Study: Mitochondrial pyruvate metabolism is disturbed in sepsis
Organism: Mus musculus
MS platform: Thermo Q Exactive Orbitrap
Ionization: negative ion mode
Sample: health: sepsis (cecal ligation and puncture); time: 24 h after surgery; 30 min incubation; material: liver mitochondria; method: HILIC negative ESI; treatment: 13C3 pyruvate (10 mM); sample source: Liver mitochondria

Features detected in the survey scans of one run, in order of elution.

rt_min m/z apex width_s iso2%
33.55 90.836 2.5e6 8 -
33.55 90.836 1.5e6 7 -
33.55 393.294 5.3e5 26 -
33.56 819.506 8.6e6 18 4
33.56 427.321 2.7e6 20 -
33.57 332.269 9.7e5 68 -
33.58 762.533 6.1e5 25 -
33.59 795.506 1.4e6 19 -
33.59 346.284 1.0e6 3 -
33.60 871.530 9.0e5 33 -
33.61 428.324 8.9e5 20 -
33.62 90.836 1.4e6 5 -
33.63 793.500 1.0e7 21 -
33.63 604.461 6.0e5 17 -
33.64 770.504 1.5e7 21 -
33.64 359.293 1.8e6 19 -
33.64 85.503 1.2e6 20 -
33.64 346.284 1.0e6 2 -
33.64 698.440 5.8e5 112 -
33.65 808.512 7.8e5 44 -
33.65 772.509 6.7e5 20 -
33.65 311.294 5.3e5 25 -
33.65 507.371 5.2e5 107 -
33.66 214.070 3.8e6 358 -
33.67 360.297 5.3e5 18 -
33.70 405.303 1.4e7 283 3
33.70 771.507 3.8e6 21 -
33.70 346.284 1.1e6 25 -
33.70 529.478 7.1e5 50 -
33.71 506.378 2.0e6 132 -
33.75 85.502 7.4e5 19 -
33.75 564.475 5.8e5 44 -
33.76 452.385 7.1e5 19 -
33.78 492.405 7.1e5 19 -
33.78 468.453 5.6e5 50 -
33.81 87.045 1.6e7 7 -
33.84 867.515 8.6e5 21 -
33.86 212.070 6.0e5 25 -
33.89 85.029 7.3e5 4 -
33.90 408.347 5.6e5 19 -
33.93 297.278 1.3e6 23 -
33.98 528.474 2.2e6 50 -
34.00 436.282 1.0e6 42 -
34.01 819.516 1.3e6 14 -
34.05 130.944 1.2e7 8 -
34.08 141.017 9.9e6 14 -
34.08 578.490 2.1e6 30 7
34.08 588.467 2.1e6 24 -
34.09 161.045 7.1e6 95 -
34.09 843.516 5.7e5 27 -
34.09 594.485 5.3e5 29 -
34.10 108.996 2.7e6 53 -
34.14 130.944 1.2e7 9 -
34.14 325.309 5.8e5 23 -
34.16 202.108 8.0e5 47 -
34.18 141.017 1.5e7 5 -
34.19 87.045 1.5e7 4 -
34.21 158.119 4.7e6 182 -
34.26 87.045 1.5e7 3 -
34.26 161.046 7.0e6 10 -
34.28 87.045 1.4e7 2 -
34.33 94.981 7.1e5 32 -
34.33 147.030 5.7e5 7 -
34.34 161.045 7.4e6 7 -
34.34 169.017 1.8e6 40 -
34.34 96.960 1.2e6 35 -
34.34 236.971 9.9e5 50 -
34.34 99.009 9.2e5 90 -
34.34 174.113 5.6e5 32 -
34.39 117.056 9.8e5 43 -
34.40 223.019 3.9e6 7 -
34.41 524.278 5.4e5 34 -
34.42 161.045 6.9e6 6 -
34.42 100.934 6.4e6 6 -
34.42 155.002 1.8e6 24 -
34.42 141.015 1.3e6 2 -
34.42 214.181 1.3e6 49 -
34.43 500.278 5.5e5 31 -
34.46 113.022 4.0e6 30 -
34.46 99.006 1.3e6 26 -
34.48 116.928 4.7e6 5 -
34.48 210.999 1.1e6 54 -
34.49 169.012 7.2e5 24 -
34.50 115.920 5.8e5 3 -
34.51 116.928 4.5e6 38 -
34.52 141.014 5.5e5 10 -
34.52 302.232 5.4e5 44 -
34.54 87.045 1.3e7 9 -
34.54 161.045 6.3e6 3 -
34.55 181.009 2.6e6 18 -
34.55 157.012 6.3e5 24 -
34.55 166.994 5.5e5 12 -
34.57 161.045 7.2e6 6 -
34.57 116.972 8.9e5 22 -
34.57 183.027 5.8e5 24 -
34.58 87.045 1.2e7 3 -
34.58 169.048 3.6e6 29 -
34.58 185.043 1.1e6 27 -
34.58 112.986 1.0e6 54 -
34.58 246.980 9.1e5 9 -
34.58 235.017 7.2e5 11 -
34.59 127.001 1.2e7 12 -
34.59 330.998 1.7e6 9 -
34.59 277.027 1.5e6 12 -
34.59 303.003 1.3e6 8 -
34.59 248.996 1.3e6 9 -
34.59 251.050 1.3e6 21 -
34.59 317.019 8.0e5 8 -
34.59 385.006 7.4e5 9 -
34.59 413.001 6.8e5 10 -
34.60 263.011 5.2e6 13 -
34.62 345.013 5.1e6 12 -
34.63 209.004 2.7e6 23 -
34.63 359.029 5.2e5 11 -
34.65 127.001 1.1e7 12 -
34.65 415.056 6.4e5 13 -
34.66 427.018 2.1e6 12 -
34.67 291.006 4.6e6 17 -
34.67 373.009 3.1e6 15 -
34.67 485.023 9.1e5 12 -
34.67 509.022 6.3e5 11 -
34.68 387.024 1.4e7 15 -
34.68 87.045 1.2e7 5 -
34.68 469.028 6.0e6 13 3
34.68 551.032 2.2e6 12 -
34.68 633.035 1.1e6 12 -
34.68 333.052 9.0e5 14 -
34.68 567.027 7.8e5 12 -
34.68 537.016 7.0e5 13 -
34.69 455.012 1.5e6 14 -
34.69 127.996 5.6e5 24 -
34.69 715.037 5.3e5 12 -
34.71 388.028 1.5e6 15 -
34.73 87.045 1.1e7 2 -
34.73 161.045 6.4e6 5 -
34.73 142.020 6.3e6 27 -
34.78 87.045 1.0e7 4 -
34.79 161.045 8.0e6 6 -
34.80 127.001 8.0e6 2 -
34.84 87.045 1.0e7 7 -
34.85 113.024 2.3e6 227 -
34.87 320.995 5.9e5 20 -
34.90 87.045 9.7e6 2 -
34.93 299.005 1.6e6 5 -
34.93 365.030 1.6e6 20 16
34.94 87.045 9.5e6 3 -
34.94 462.088 1.0e6 17 -
34.94 447.034 7.2e5 19 17
34.98 203.023 2.7e6 22 -
34.98 156.991 1.9e6 47 -
34.98 285.025 7.1e5 19 -
34.99 87.045 9.3e6 11 -
35.03 283.027 4.6e6 19 -
35.03 202.026 2.4e6 22 7
35.08 299.005 4.1e6 33 -
35.08 187.010 1.4e6 23 54
35.08 269.012 6.8e5 21 -
35.09 381.007 1.0e6 27 -
35.11 234.975 1.2e7 8 -
35.11 235.973 1.1e7 9 -
35.11 236.970 4.7e6 8 -
35.11 158.939 3.1e6 7 -
35.12 359.012 5.8e5 20 -
35.18 115.921 1.3e7 2 -
35.19 189.979 1.1e6 38 -
35.22 115.921 1.3e7 3 -
35.23 374.990 7.7e5 26 -
35.23 220.995 7.1e5 37 -
35.26 218.006 2.0e6 40 -
35.26 233.978 8.0e5 29 -
35.27 263.993 4.4e6 27 -
35.27 221.983 2.9e6 26 -
35.27 235.998 1.5e6 26 -
35.29 231.978 9.1e5 32 -
35.29 392.963 8.5e5 47 -
35.30 314.977 9.9e5 31 -
35.36 115.921 1.1e7 3 -
35.37 232.975 1.2e7 34 -
35.37 207.967 1.8e6 28 -
35.37 230.979 7.8e5 31 -
35.37 399.978 5.8e5 80 -
35.38 291.987 9.3e5 28 -
35.38 218.959 6.3e5 29 -
35.40 161.045 7.0e6 96 -
35.40 202.987 2.2e6 45 -
35.41 236.971 1.0e7 41 -
35.41 158.939 5.6e6 108 -
35.41 249.977 3.2e6 28 -
35.42 393.961 1.1e6 49 -
35.59 115.921 1.4e7 11 -
35.74 113.024 2.0e6 3 -
35.78 116.928 5.5e6 41 -
35.81 115.921 1.4e7 3 -
35.87 113.024 2.0e6 3 -
35.88 116.928 6.0e6 6 -
35.94 115.921 1.6e7 21 -
35.94 130.944 6.4e6 14 -
36.17 116.928 7.8e6 4 -
36.18 130.944 6.2e6 23 -
36.18 113.024 2.1e6 30 -
